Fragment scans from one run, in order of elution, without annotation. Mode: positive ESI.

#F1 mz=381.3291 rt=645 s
381.329 | 999
365.297 | 34
363.319 | 71
347.287 | 28
147.022 | 14
145.043 | 168
131.027 | 25
129.048 | 133
113.016 | 17
95.016 | 7

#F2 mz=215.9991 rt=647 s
175.098 | 12
174.955 | 36
173.989 | 609
169.951 | 12
151.965 | 13
151.939 | 272
134.071 | 12
133.929 | 102
87.977 | 999

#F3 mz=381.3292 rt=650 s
381.330 | 999
365.298 | 39
363.320 | 75
347.289 | 22
147.022 | 10
145.043 | 185
131.027 | 24
129.048 | 143
113.017 | 18
89.060 | 8

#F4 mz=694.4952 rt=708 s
663.883 | 15
663.454 | 339
607.391 | 486
551.328 | 444
513.659 | 17
495.266 | 999
439.203 | 658
383.141 | 371
327.077 | 161
128.039 | 14

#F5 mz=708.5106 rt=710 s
663.454 | 383
607.390 | 503
551.328 | 449
521.502 | 24
495.266 | 999
439.203 | 481
383.141 | 240
327.077 | 108
303.066 | 20

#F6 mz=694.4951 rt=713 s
663.453 | 247
607.390 | 391
551.328 | 451
495.265 | 999
439.203 | 531
383.140 | 269
327.077 | 102

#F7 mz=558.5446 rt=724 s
311.294 | 110
283.263 | 999
269.247 | 189
85.101 | 29

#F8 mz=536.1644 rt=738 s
415.036 | 112
359.028 | 92
344.976 | 153
299.061 | 999
283.030 | 63
281.051 | 109
239.095 | 92
167.055 | 280
149.045 | 141
91.057 | 113

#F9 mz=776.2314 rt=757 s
429.088 | 254
371.101 | 295
359.028 | 671
355.070 | 999
299.061 | 904
285.009 | 637
225.043 | 257
223.064 | 304
167.055 | 272
91.057 | 780

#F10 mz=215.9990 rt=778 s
176.106 | 33
175.097 | 46
175.085 | 12
174.102 | 50
173.988 | 648
151.940 | 26
134.071 | 34
87.977 | 999

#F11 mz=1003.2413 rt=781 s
1003.246 | 319
361.027 | 388
358.068 | 314
357.067 | 502
356.071 | 364
301.059 | 403
299.061 | 360
287.007 | 338
285.008 | 316
91.057 | 999

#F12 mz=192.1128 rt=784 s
192.111 | 999
175.122 | 71
175.086 | 131
174.103 | 72
151.098 | 109
151.086 | 79
150.102 | 251
133.076 | 112
133.065 | 204
109.076 | 100

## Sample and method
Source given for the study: environmental samples
Instrument: Q Exactive
Method: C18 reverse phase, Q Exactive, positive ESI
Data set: Lab ETNP 2017 and 2018
Keywords: DOM, marine metabolomes
